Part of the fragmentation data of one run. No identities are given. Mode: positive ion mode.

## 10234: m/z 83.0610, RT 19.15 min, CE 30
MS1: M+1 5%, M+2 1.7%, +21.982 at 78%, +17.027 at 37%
<pre>
56.0502 = 50
83.0610 = 1000
</pre>

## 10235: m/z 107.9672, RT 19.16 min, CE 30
<pre>
80.0500 = 652
81.0453 = 1000
</pre>

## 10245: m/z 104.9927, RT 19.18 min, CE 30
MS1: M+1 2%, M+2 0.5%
<pre>
59.0692 = 944
61.0848 = 1000
83.0673 = 580
84.8961 = 592
</pre>

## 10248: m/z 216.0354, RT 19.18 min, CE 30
<pre>
174.9724 = 76
180.0143 = 73
198.0249 = 1000
</pre>

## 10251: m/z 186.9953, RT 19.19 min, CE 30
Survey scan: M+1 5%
<pre>
104.9928 = 1000
</pre>

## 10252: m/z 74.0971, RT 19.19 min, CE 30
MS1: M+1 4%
<pre>
56.0502 = 181
57.0342 = 89
57.0454 = 21
74.0971 = 1000
</pre>

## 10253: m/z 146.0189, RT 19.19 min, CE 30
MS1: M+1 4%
<pre>
56.0501 = 314
57.0342 = 1000
83.0496 = 264
87.0448 = 362
</pre>

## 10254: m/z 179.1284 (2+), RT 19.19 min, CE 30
<pre>
60.0814 = 55
67.0549 = 132
70.0657 = 56
84.0813 = 1000
85.0654 = 218
92.0786 = 52
95.0497 = 41
96.9956 = 42
120.0114 = 121
120.0478 = 299
120.0809 = 93
124.0760 = 49
138.0583 = 125
142.0862 = 68
147.6124 = 588
148.1140 = 80
152.0706 = 273
161.0742 = 242
169.0971 = 96
170.1227 = 70
179.1282 = 749
183.1488 = 71
228.1707 = 865
229.1547 = 606
230.1584 = 69
254.1863 = 52
281.1488 = 46
340.2226 = 332
</pre>

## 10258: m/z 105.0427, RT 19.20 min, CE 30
<pre>
60.0815 = 844
61.0849 = 1000
79.0547 = 584
85.8905 = 536
87.9344 = 523
</pre>

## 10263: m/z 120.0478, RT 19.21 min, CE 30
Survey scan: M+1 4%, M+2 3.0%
<pre>
78.0012 = 22
96.0117 = 305
96.9957 = 41
100.0219 = 21
102.0375 = 36
120.0479 = 1000
</pre>

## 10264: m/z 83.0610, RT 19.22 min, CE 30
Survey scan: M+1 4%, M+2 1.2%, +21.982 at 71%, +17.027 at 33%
<pre>
56.0502 = 55
83.0610 = 1000
</pre>

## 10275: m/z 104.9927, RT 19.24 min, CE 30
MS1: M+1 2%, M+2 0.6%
<pre>
54.9443 = 496
59.0691 = 734
60.0814 = 811
61.0848 = 1000
</pre>

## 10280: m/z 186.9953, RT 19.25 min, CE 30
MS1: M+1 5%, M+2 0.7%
<pre>
104.9928 = 1000
</pre>

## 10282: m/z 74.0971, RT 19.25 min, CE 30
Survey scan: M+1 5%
<pre>
56.0502 = 167
57.0342 = 86
57.0454 = 19
70.0657 = 6
74.0971 = 1000
</pre>

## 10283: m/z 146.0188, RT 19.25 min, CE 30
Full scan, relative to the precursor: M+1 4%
<pre>
57.0342 = 1000
63.9441 = 292
64.0665 = 391
79.8886 = 334
87.0446 = 379
128.0710 = 398
143.0647 = 344
</pre>

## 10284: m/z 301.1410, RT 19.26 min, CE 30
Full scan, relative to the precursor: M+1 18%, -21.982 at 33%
<pre>
136.9404 = 502
170.9930 = 58
225.1109 = 70
229.1321 = 59
231.2107 = 72
241.9161 = 70
259.1376 = 62
301.1413 = 1000
</pre>

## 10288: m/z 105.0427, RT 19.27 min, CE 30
<pre>
60.0815 = 1000
61.0848 = 847
63.9842 = 462
78.0810 = 493
85.8929 = 721
103.0547 = 622
</pre>

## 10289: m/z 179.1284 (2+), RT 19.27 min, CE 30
<pre>
60.0815 = 47
67.0549 = 136
70.0658 = 73
84.0814 = 1000
85.0653 = 180
92.0788 = 69
95.0497 = 42
96.9954 = 50
120.0115 = 83
120.0478 = 273
120.0810 = 53
124.0757 = 55
138.0581 = 96
142.0865 = 83
147.6125 = 568
148.1143 = 68
152.0706 = 244
161.0742 = 215
169.0970 = 93
170.1230 = 61
179.1286 = 730
183.1492 = 66
210.1600 = 41
228.1707 = 755
229.1548 = 662
230.1582 = 61
281.1497 = 62
340.2230 = 339
</pre>

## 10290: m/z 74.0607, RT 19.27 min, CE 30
<pre>
56.0502 = 1000
57.0342 = 487
57.0455 = 125
70.0658 = 37
74.0607 = 772
</pre>

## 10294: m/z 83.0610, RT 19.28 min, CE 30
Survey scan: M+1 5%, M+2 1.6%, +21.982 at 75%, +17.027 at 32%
<pre>
55.0550 = 6
56.0502 = 42
83.0610 = 1000
</pre>

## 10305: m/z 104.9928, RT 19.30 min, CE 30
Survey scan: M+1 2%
<pre>
60.0814 = 1000
61.0848 = 755
103.0546 = 816
</pre>

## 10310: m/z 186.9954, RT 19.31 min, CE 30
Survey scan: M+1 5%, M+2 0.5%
<pre>
104.9928 = 1000
</pre>

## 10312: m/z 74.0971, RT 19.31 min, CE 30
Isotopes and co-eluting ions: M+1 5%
<pre>
56.0502 = 176
57.0342 = 92
57.0455 = 38
74.0971 = 1000
</pre>

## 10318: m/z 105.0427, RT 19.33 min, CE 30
<pre>
59.0693 = 670
60.0814 = 1000
61.0849 = 984
79.0548 = 900
103.0545 = 706
</pre>

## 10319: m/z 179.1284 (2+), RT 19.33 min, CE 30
<pre>
60.0815 = 37
67.0549 = 128
70.0659 = 59
84.0814 = 1000
85.0654 = 184
92.0788 = 49
95.0497 = 35
96.9955 = 56
120.0114 = 73
120.0478 = 225
120.0809 = 44
124.0759 = 43
138.0581 = 83
142.0864 = 89
147.6125 = 557
148.1142 = 63
152.0707 = 228
161.0742 = 163
169.0975 = 98
170.1232 = 69
179.1285 = 779
183.1493 = 58
228.1708 = 674
229.1549 = 575
230.1581 = 65
254.1856 = 43
281.1495 = 37
340.2228 = 283
</pre>

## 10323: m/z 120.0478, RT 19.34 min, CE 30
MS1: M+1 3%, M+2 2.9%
<pre>
78.0012 = 16
78.9853 = 12
96.0117 = 293
96.9957 = 43
100.0218 = 19
102.0374 = 42
120.0479 = 1000
</pre>

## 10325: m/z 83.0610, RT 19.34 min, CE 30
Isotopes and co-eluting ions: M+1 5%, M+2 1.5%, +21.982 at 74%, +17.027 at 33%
<pre>
55.0550 = 7
56.0502 = 51
83.0610 = 1000
</pre>

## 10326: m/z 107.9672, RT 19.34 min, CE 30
<pre>
80.0501 = 510
81.0454 = 1000
86.8635 = 218
93.0452 = 207
107.9674 = 230
</pre>

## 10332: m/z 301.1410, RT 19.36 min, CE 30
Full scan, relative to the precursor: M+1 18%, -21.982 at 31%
<pre>
136.9402 = 706
185.2125 = 74
216.1289 = 78
217.1273 = 79
301.1411 = 1000
</pre>

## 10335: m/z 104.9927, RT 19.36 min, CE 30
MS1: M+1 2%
<pre>
60.0816 = 674
61.0848 = 1000
85.8937 = 675
</pre>

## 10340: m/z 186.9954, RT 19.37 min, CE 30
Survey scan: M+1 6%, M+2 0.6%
<pre>
104.9928 = 1000
</pre>

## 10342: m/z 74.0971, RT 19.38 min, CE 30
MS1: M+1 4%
<pre>
56.0503 = 163
57.0342 = 85
57.0455 = 31
70.0658 = 6
74.0972 = 1000
</pre>

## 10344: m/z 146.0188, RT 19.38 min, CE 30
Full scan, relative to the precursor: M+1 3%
<pre>
57.0341 = 1000
72.0451 = 304
85.8919 = 522
88.9522 = 353
133.0752 = 435
133.8512 = 374
</pre>

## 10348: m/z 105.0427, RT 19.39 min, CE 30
<pre>
60.0814 = 1000
61.0848 = 937
65.0478 = 746
</pre>

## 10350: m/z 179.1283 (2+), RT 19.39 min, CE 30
<pre>
60.0815 = 54
67.0549 = 121
70.0658 = 60
84.0814 = 1000
85.0654 = 239
85.0848 = 40
92.0789 = 94
96.9956 = 61
120.0115 = 90
120.0477 = 225
120.0811 = 53
124.0758 = 47
138.0585 = 112
142.0864 = 88
147.6126 = 584
148.1142 = 74
152.0706 = 269
161.0742 = 149
169.0974 = 134
179.1285 = 762
183.1493 = 85
228.1707 = 775
229.1548 = 703
230.1581 = 49
254.1862 = 45
281.1497 = 43
340.2232 = 323
341.2262 = 59
</pre>

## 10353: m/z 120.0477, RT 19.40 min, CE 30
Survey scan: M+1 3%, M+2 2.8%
<pre>
78.0012 = 20
78.9853 = 12
96.0117 = 311
96.9957 = 44
100.0219 = 19
102.0375 = 45
120.0479 = 1000
</pre>

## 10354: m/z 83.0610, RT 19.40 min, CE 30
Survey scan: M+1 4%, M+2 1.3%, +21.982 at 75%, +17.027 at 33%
<pre>
55.0549 = 12
56.0502 = 52
83.0610 = 1000
</pre>

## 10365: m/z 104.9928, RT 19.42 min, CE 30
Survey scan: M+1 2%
<pre>
53.9714 = 481
59.0691 = 478
61.0848 = 1000
104.9927 = 721
</pre>

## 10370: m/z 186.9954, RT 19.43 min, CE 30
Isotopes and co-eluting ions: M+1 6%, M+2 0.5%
<pre>
104.9927 = 1000
</pre>

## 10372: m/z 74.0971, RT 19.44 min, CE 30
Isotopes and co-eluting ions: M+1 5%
<pre>
56.0502 = 155
57.0342 = 83
57.0454 = 29
74.0971 = 1000
</pre>

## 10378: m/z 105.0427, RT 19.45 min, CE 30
<pre>
54.9706 = 467
59.0692 = 1000
60.0815 = 588
61.0848 = 853
64.0617 = 556
79.0548 = 727
99.0718 = 520
</pre>

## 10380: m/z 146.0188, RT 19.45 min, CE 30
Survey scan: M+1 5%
<pre>
51.0340 = 278
57.0342 = 1000
64.0078 = 305
87.0445 = 573
</pre>

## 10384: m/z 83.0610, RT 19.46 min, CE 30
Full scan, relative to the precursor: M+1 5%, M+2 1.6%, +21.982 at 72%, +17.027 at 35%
<pre>
55.0550 = 7
56.0502 = 55
83.0610 = 1000
</pre>

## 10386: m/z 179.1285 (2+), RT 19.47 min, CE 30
<pre>
67.0549 = 140
70.0658 = 70
84.0814 = 1000
85.0654 = 220
92.0786 = 101
96.9956 = 64
120.0113 = 115
120.0478 = 270
120.0807 = 74
124.0759 = 45
138.0583 = 113
142.0863 = 97
147.6124 = 577
148.1139 = 61
152.0706 = 246
161.0741 = 210
169.0974 = 104
170.1229 = 87
179.1283 = 710
183.1492 = 47
210.1597 = 41
228.1707 = 750
229.1547 = 559
230.1581 = 46
254.1865 = 47
281.1496 = 54
340.2230 = 282
341.2273 = 42
</pre>

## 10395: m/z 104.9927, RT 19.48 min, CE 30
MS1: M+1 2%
<pre>
60.0815 = 607
61.0849 = 1000
72.8957 = 409
81.0465 = 427
104.9924 = 448
</pre>

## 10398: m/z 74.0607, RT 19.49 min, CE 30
<pre>
56.0502 = 1000
57.0343 = 571
57.0455 = 145
70.0658 = 31
74.0607 = 848
</pre>

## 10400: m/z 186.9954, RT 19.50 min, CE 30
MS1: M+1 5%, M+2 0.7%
<pre>
104.9928 = 1000
</pre>

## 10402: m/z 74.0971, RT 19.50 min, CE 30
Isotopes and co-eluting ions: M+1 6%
<pre>
56.0503 = 160
57.0343 = 83
57.0455 = 19
74.0972 = 1000
</pre>

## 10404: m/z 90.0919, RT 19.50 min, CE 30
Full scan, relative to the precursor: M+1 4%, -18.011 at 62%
<pre>
70.0658 = 73
72.0815 = 1000
90.0919 = 440
</pre>

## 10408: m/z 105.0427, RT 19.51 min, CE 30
<pre>
52.9350 = 434
58.0657 = 537
61.0848 = 1000
64.9495 = 433
</pre>

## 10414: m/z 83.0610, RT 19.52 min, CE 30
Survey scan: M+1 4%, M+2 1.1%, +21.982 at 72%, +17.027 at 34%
<pre>
56.0502 = 53
83.0610 = 1000
</pre>

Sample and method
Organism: Mus musculus
Mass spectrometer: Thermo Q Exactive HF-X Orbitrap
Sample: extract: acetonitrile/methanol/water 4/4/2; treatment: fed (control); genotype: wild type; method: HILIC positive mode; material: Liver
Dataset: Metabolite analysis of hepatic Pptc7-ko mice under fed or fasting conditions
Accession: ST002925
